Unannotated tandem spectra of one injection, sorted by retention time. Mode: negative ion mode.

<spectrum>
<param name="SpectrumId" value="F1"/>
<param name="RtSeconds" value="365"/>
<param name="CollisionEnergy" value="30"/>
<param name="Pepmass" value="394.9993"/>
<x>59.0145 127.0576 145.0599 167.0401 188.9380 204.9677 207.0347 218.9964 244.9644 270.9258 270.9436 272.9055 273.0040 288.8752 288.8919 312.9043 313.1227 350.8599</x>
<i>0.12 0.11 0.42 0.19 1.00 0.14 0.72 0.15 0.33 0.19 0.80 0.29 0.64 0.13 0.04 0.44 0.09 0.33</i>
</spectrum>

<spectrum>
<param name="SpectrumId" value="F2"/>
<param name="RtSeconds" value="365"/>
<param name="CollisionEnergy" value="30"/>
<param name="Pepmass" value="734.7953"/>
<x>609.0101 652.7664 652.8030 652.8286</x>
<i>0.28 0.14 1.00 0.07</i>
</spectrum>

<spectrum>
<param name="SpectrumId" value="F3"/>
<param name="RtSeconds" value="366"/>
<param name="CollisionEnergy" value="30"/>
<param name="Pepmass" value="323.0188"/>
<x>59.0151 141.0159 158.9618 159.0153</x>
<i>0.25 0.15 0.58 1.00</i>
</spectrum>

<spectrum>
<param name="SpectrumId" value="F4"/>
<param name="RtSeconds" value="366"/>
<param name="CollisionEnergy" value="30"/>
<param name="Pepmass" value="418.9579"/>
<x>59.0142 167.0385 188.9368 268.9209 273.0038 294.9062 295.0434 296.9108 312.9986 326.9202 361.9479 378.8717 378.9699</x>
<i>0.05 0.04 0.21 0.05 0.20 1.00 0.04 0.03 0.09 0.04 0.04 0.13 0.13</i>
</spectrum>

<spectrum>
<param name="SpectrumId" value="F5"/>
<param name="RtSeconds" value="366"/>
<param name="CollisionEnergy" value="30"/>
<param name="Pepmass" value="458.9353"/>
<x>294.9006 376.9085</x>
<i>1.00 0.20</i>
</spectrum>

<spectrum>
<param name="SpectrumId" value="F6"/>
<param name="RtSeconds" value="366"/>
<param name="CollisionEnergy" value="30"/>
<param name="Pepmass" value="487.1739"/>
<x>127.0523 141.0184 145.0609 240.9633 241.0162 322.9560 322.9669 400.8638 469.2072</x>
<i>0.20 0.11 1.00 0.28 0.11 0.14 0.16 0.09 0.20</i>
</spectrum>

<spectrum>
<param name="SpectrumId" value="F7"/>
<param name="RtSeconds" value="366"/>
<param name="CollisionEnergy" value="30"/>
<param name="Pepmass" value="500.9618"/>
<x>145.0614 294.8992 294.9284 312.9982 357.0766 376.8888 376.9080 378.8604 394.8463 395.0076 398.9261 400.8590 400.8863 400.9649 416.8509 418.8586 418.9619 418.9852</x>
<i>0.19 0.88 0.10 0.22 0.19 0.40 1.00 0.09 0.23 0.36 0.14 0.41 0.23 0.64 0.14 0.47 0.19 0.14</i>
</spectrum>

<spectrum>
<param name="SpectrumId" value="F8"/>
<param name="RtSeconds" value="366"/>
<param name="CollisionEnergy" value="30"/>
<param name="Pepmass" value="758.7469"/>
<x>758.7504</x>
<i>1.00</i>
</spectrum>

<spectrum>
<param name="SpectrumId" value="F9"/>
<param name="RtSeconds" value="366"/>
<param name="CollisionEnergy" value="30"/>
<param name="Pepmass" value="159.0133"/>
<x>59.0137 60.9924 71.0386 99.9208</x>
<i>1.00 0.09 0.10 0.12</i>
</spectrum>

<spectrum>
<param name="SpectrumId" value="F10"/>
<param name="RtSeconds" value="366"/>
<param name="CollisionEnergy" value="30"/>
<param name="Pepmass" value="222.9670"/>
<x>59.0142</x>
<i>1.00</i>
</spectrum>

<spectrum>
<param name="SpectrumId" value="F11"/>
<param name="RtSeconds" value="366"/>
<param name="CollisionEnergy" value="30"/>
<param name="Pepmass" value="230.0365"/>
<x>59.0111 61.9879 82.9704 123.9684 127.0485 128.0331 145.0623 151.0226 168.0418</x>
<i>0.04 1.00 0.05 0.23 0.09 0.09 0.15 0.03 0.17</i>
</spectrum>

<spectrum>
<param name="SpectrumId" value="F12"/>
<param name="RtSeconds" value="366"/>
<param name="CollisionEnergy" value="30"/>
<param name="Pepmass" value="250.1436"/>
<x>59.0133 250.1461</x>
<i>0.07 1.00</i>
</spectrum>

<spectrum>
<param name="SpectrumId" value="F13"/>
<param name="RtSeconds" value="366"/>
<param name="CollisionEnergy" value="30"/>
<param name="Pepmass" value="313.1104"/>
<x>59.0130 109.0393 127.0511 128.0332 145.0624 150.0189 162.9587 166.9403 167.0424 188.9382 206.9431 207.0357 207.0498 255.9852 272.9064 273.0177</x>
<i>0.03 0.09 0.30 0.25 0.74 0.11 0.14 0.11 0.96 1.00 0.09 0.24 0.06 0.05 0.21 0.10</i>
</spectrum>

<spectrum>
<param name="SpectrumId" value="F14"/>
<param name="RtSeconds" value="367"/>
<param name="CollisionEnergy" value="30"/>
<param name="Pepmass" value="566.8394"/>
<x>400.8670 440.8661 484.8378 484.9387 522.8759</x>
<i>0.80 1.00 0.20 0.95 0.46</i>
</spectrum>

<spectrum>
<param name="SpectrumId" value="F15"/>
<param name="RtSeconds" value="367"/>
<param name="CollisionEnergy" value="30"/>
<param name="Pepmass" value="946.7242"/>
<x>141.0293 864.7232 884.7964 893.8880 902.8785 946.7288</x>
<i>0.06 1.00 0.14 0.29 0.15 0.15</i>
</spectrum>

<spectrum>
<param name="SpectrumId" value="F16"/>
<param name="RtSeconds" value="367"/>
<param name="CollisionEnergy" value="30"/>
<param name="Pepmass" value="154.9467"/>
<x>59.0150 76.9712</x>
<i>1.00 0.07</i>
</spectrum>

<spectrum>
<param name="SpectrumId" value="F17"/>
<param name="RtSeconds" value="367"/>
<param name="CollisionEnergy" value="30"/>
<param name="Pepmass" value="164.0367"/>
<x>62.9917</x>
<i>1.00</i>
</spectrum>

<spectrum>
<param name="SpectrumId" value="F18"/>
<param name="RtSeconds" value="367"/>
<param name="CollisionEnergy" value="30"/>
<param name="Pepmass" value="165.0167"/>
<x>59.0138</x>
<i>1.00</i>
</spectrum>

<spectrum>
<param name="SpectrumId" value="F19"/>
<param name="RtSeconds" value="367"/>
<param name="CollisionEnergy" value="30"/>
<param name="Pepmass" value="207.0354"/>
<x>56.9967 59.9879 72.9912 82.9733 100.0408 100.9740 122.9678 127.0560 135.0489 149.0286 150.0150 167.0324 167.0600</x>
<i>0.31 0.63 0.20 0.48 0.59 0.65 0.65 0.26 0.54 1.00 0.43 0.23 0.45</i>
</spectrum>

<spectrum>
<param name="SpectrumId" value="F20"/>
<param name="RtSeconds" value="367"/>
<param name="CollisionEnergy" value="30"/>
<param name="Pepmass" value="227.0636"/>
<x>56.9963 59.0143 99.0055 109.0381 127.0520 128.0355 145.0616</x>
<i>0.06 1.00 0.08 0.07 0.18 0.12 0.10</i>
</spectrum>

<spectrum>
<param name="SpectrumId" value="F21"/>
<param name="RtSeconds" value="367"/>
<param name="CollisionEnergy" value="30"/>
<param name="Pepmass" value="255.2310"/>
<x>255.2314</x>
<i>1.00</i>
</spectrum>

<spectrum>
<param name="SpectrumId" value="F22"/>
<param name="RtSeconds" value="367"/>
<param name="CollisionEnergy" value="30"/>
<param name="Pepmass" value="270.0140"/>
<x>174.0086</x>
<i>1.00</i>
</spectrum>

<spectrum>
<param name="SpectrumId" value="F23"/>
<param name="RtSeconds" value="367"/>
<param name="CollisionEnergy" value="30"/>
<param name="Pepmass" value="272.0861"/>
<x>82.9777 127.0478 145.0601 188.9373</x>
<i>0.45 0.26 1.00 0.62</i>
</spectrum>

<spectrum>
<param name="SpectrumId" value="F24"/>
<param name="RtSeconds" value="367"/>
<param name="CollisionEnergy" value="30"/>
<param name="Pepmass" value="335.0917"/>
<x>167.0408 188.9398 228.9337 273.0223 294.9015</x>
<i>0.06 1.00 0.24 0.03 0.30</i>
</spectrum>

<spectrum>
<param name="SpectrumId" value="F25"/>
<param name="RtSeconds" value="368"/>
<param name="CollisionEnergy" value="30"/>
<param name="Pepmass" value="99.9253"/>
<x>60.0174 76.9649</x>
<i>1.00 0.57</i>
</spectrum>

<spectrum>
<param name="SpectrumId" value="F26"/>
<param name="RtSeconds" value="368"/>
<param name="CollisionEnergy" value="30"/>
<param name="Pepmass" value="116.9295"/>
<x>59.0138 73.0285 99.9251 116.9293</x>
<i>0.14 0.10 1.00 0.11</i>
</spectrum>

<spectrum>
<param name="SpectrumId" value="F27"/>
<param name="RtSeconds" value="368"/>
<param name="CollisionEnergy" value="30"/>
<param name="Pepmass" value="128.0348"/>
<x>45.9949</x>
<i>1.00</i>
</spectrum>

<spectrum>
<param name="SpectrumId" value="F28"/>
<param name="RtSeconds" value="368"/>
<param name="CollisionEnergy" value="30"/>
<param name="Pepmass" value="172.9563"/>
<x>76.9675 136.9357 154.9556</x>
<i>0.04 1.00 0.04</i>
</spectrum>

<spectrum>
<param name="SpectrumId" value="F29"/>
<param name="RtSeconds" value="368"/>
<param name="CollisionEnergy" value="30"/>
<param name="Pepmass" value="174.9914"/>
<x>59.0139 138.9286 138.9423 159.0295</x>
<i>1.00 0.45 0.06 0.06</i>
</spectrum>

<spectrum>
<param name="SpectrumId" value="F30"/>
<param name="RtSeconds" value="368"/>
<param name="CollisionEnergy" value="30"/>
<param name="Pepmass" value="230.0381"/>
<x>42.0029 60.9883 61.9888 74.0271 109.0401 127.0505 128.0402 145.0601 168.0448</x>
<i>0.05 0.08 1.00 0.09 0.09 0.20 0.06 0.22 0.27</i>
</spectrum>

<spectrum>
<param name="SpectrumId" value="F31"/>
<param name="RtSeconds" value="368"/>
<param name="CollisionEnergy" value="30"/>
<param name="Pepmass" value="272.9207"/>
<x>149.0306 150.0168 167.0418 188.9374</x>
<i>0.07 0.14 0.33 1.00</i>
</spectrum>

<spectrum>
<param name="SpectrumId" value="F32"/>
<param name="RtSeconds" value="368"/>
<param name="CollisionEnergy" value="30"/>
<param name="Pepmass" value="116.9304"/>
<x>55.0181 59.0134 73.0315 99.9270</x>
<i>0.06 0.08 0.17 1.00</i>
</spectrum>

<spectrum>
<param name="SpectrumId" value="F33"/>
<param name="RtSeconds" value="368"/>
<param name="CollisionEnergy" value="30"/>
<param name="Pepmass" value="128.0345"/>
<x>45.9937</x>
<i>1.00</i>
</spectrum>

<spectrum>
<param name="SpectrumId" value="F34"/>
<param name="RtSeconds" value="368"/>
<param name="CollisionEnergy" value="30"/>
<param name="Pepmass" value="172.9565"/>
<x>76.9686 131.0870 136.9365 154.9476</x>
<i>0.12 0.04 1.00 0.17</i>
</spectrum>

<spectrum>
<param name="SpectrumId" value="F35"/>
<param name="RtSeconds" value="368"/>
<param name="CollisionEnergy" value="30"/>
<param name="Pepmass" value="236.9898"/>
<x>72.0091 100.9361 114.9703 116.9278 116.9445 153.0262</x>
<i>0.46 0.27 0.43 0.58 0.29 1.00</i>
</spectrum>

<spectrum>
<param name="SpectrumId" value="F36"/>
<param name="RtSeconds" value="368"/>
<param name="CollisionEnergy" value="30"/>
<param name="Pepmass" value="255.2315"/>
<x>255.2320</x>
<i>1.00</i>
</spectrum>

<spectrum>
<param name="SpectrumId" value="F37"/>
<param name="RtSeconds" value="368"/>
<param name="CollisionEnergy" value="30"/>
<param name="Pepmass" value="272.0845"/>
<x>74.0199 104.0373 109.0479 127.0481 145.0594 188.9396</x>
<i>0.17 0.40 0.10 0.22 1.00 0.81</i>
</spectrum>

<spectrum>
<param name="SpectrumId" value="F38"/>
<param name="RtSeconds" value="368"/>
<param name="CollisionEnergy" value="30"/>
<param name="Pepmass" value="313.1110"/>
<x>109.0418 127.0499 128.0327 145.0611 162.9578 167.0433 188.9379 207.0366 228.9151 272.9051</x>
<i>0.08 0.25 0.04 1.00 0.04 0.37 0.13 0.12 0.04 0.08</i>
</spectrum>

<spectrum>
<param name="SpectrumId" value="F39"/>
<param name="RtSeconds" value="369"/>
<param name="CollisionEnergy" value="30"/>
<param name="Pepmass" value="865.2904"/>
<x>719.2244 865.2999</x>
<i>1.00 0.04</i>
</spectrum>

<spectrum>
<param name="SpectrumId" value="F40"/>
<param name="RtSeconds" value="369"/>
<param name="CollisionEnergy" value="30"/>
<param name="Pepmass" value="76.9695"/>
<x>59.9693</x>
<i>1.00</i>
</spectrum>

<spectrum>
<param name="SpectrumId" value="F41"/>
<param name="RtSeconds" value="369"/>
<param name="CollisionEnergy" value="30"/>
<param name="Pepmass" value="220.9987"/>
<x>59.0132</x>
<i>1.00</i>
</spectrum>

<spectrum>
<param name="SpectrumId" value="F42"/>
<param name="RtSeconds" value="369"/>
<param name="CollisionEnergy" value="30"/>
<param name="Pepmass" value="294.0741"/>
<x>80.9713 109.0216 109.0278 236.0165 236.0327 294.0777</x>
<i>0.07 0.24 0.08 0.12 0.24 1.00</i>
</spectrum>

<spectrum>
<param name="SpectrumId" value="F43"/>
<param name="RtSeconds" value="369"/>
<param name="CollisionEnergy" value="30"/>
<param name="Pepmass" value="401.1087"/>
<x>59.0106 71.0123 113.0169 173.1074 188.9416 197.0908 223.0637 241.0773 294.9037 366.1826</x>
<i>0.10 0.08 0.24 0.07 0.03 0.16 0.22 0.48 1.00 0.09</i>
</spectrum>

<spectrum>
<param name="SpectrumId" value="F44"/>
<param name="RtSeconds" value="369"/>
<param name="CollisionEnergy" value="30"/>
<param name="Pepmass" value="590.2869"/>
<x>414.1707 446.2417 560.2745 560.3031</x>
<i>0.48 0.20 1.00 0.22</i>
</spectrum>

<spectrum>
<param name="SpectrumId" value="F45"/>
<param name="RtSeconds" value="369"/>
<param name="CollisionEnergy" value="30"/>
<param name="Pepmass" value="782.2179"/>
<x>61.9885 719.1909 719.2191 782.2148</x>
<i>0.08 0.02 0.03 1.00</i>
</spectrum>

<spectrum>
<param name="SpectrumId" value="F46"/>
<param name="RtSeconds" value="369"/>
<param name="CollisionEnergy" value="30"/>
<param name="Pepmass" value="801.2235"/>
<x>741.1816 741.2075 741.3155</x>
<i>0.83 1.00 0.08</i>
</spectrum>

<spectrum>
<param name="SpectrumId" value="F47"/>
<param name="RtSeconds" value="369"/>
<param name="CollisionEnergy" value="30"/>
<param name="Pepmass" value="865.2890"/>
<x>145.0587 719.2237 865.2925</x>
<i>0.03 1.00 0.07</i>
</spectrum>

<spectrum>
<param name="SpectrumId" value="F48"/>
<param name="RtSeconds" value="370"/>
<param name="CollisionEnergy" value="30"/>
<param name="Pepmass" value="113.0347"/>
<x>41.0067</x>
<i>1.00</i>
</spectrum>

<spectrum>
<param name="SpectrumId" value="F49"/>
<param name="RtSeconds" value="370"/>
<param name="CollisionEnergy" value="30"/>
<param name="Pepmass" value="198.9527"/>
<x>43.0015 59.0159 99.9278 116.9521</x>
<i>0.19 1.00 0.29 0.63</i>
</spectrum>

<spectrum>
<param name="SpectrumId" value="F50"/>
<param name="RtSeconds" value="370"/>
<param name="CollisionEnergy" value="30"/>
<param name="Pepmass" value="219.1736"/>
<x>219.1723</x>
<i>1.00</i>
</spectrum>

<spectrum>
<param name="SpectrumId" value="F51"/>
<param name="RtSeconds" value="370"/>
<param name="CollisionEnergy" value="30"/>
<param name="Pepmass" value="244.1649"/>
<x>115.0862</x>
<i>1.00</i>
</spectrum>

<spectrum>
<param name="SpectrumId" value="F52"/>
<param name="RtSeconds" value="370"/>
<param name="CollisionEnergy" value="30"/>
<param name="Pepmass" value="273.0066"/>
<x>116.9256 150.0188 167.0457 188.9396</x>
<i>0.04 0.16 0.90 1.00</i>
</spectrum>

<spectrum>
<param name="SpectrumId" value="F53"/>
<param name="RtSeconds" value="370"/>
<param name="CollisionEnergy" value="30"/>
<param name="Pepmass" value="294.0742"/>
<x>136.9916 236.0256 294.0783</x>
<i>0.09 0.04 1.00</i>
</spectrum>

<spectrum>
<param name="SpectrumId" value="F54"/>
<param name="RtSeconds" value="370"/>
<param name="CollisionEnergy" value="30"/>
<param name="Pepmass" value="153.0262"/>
<x>109.0230</x>
<i>1.00</i>
</spectrum>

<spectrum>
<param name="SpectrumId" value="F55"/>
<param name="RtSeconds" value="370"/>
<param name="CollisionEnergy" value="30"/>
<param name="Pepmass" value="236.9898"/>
<x>61.9907 65.9956 116.9316 158.9583 158.9685</x>
<i>0.49 0.50 1.00 0.78 0.78</i>
</spectrum>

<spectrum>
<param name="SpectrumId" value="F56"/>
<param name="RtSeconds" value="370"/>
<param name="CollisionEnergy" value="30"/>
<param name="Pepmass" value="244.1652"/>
<x>145.0986</x>
<i>1.00</i>
</spectrum>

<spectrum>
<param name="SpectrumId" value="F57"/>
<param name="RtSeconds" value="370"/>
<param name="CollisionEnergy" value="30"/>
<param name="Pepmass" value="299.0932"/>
<x>59.0150 113.0397 114.0153 127.0489 131.0453 145.0586 193.0209 216.9981 217.0074</x>
<i>1.00 0.18 0.28 0.10 0.55 0.94 0.24 0.38 0.26</i>
</spectrum>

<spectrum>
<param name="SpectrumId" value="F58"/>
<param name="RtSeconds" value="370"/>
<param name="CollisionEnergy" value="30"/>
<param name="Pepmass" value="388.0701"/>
<x>101.9991 139.0283 161.0854 195.0716 241.0755 273.0513</x>
<i>0.72 0.47 0.10 1.00 0.19 0.13</i>
</spectrum>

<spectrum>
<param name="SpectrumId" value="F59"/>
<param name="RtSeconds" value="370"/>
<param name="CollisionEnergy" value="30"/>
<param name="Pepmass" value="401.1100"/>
<x>59.0190 101.0299 113.0255 159.0274 179.0510 188.9310 197.0860 241.0771 294.9050 324.1567 366.1620 383.2268</x>
<i>0.04 0.03 0.18 0.17 0.18 0.18 0.14 0.28 1.00 0.12 0.29 0.26</i>
</spectrum>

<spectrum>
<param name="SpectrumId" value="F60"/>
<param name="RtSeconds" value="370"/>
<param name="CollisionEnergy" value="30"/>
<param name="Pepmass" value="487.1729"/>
<x>59.0144 113.0203 127.0489 128.0346 145.0601 161.0439</x>
<i>0.04 0.05 0.08 0.08 1.00 0.13</i>
</spectrum>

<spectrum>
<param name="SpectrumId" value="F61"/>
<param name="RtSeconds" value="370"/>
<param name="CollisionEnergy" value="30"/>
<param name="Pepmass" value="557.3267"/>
<x>522.2967 527.2829 539.3300 557.3185</x>
<i>1.00 0.07 0.65 0.22</i>
</spectrum>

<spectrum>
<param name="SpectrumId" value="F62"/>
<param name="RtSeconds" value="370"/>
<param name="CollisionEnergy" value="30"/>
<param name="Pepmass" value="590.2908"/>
<x>543.2619 560.2808 590.2902</x>
<i>0.38 0.59 1.00</i>
</spectrum>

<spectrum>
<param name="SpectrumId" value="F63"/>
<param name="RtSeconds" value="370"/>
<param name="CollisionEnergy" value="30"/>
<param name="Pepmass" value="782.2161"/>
<x>61.9893 141.0201 782.2192</x>
<i>0.15 0.02 1.00</i>
</spectrum>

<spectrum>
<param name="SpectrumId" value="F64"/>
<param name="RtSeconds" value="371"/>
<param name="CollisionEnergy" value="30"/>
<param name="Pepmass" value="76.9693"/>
<x>59.9690 76.9727</x>
<i>1.00 0.45</i>
</spectrum>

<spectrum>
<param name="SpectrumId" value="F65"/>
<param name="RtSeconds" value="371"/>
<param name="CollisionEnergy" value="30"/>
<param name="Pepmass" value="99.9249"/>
<x>60.0157</x>
<i>1.00</i>
</spectrum>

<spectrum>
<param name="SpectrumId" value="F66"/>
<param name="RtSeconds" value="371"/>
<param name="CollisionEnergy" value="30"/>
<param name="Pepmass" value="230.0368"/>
<x>61.9876 127.0504 145.0590</x>
<i>1.00 0.22 0.15</i>
</spectrum>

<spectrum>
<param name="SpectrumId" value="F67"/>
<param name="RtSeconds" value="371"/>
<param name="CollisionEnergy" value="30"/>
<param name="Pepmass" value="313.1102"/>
<x>127.0505 128.0323 145.0612 167.0427 188.9375 207.0272 207.0400</x>
<i>0.40 0.14 1.00 0.32 0.17 0.03 0.10</i>
</spectrum>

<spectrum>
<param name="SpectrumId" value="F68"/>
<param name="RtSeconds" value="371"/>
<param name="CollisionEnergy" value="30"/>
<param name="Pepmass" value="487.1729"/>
<x>101.0238 127.0506 145.0608 161.0436 179.0530 221.0644</x>
<i>0.04 0.04 1.00 0.07 0.06 0.06</i>
</spectrum>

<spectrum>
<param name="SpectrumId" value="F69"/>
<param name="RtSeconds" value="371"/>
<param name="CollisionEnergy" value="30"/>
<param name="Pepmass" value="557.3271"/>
<x>141.0184 522.2708 522.2930 522.3257 539.2850 539.3218 539.3359 557.3351</x>
<i>0.15 0.22 1.00 0.07 0.23 0.23 0.11 0.23</i>
</spectrum>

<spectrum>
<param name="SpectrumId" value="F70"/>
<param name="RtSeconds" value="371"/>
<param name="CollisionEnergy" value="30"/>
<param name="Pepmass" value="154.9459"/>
<x>59.0138 76.9717</x>
<i>1.00 0.03</i>
</spectrum>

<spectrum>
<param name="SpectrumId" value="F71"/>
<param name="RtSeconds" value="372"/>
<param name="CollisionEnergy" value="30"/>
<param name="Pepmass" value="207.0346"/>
<x>59.0134 100.9726 150.0187 167.0394</x>
<i>0.09 1.00 0.18 0.15</i>
</spectrum>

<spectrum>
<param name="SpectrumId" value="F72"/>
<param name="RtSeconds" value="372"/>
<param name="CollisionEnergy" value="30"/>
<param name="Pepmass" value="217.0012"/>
<x>59.0144 112.9929 129.0252 137.0262 173.0116</x>
<i>1.00 0.05 0.09 0.05 0.05</i>
</spectrum>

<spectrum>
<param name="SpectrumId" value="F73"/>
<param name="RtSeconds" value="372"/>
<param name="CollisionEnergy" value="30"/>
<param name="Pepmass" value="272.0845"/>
<x>74.0236 84.0458 104.0363 127.0487 145.0614 194.0607</x>
<i>0.37 0.05 0.33 0.48 1.00 0.07</i>
</spectrum>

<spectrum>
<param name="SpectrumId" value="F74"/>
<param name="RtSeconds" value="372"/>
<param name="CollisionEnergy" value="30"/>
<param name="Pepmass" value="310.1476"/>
<x>59.0137 72.9910 72.9957 73.0301 88.0760 145.0575 147.0293 236.1097</x>
<i>0.80 0.21 0.10 0.10 0.17 0.11 0.20 1.00</i>
</spectrum>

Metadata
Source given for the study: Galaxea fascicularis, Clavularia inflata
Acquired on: ABI Sciex 6600 TripleTOF
This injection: treatment: heat stress (33 °C); material: whole coral holobiont; time: 72 h; method: HILIC, negative mode; chromatography: HILIC; ACQUITY UPLC BEH Amide (100 x 2.1mm,1.7um)
Dataset: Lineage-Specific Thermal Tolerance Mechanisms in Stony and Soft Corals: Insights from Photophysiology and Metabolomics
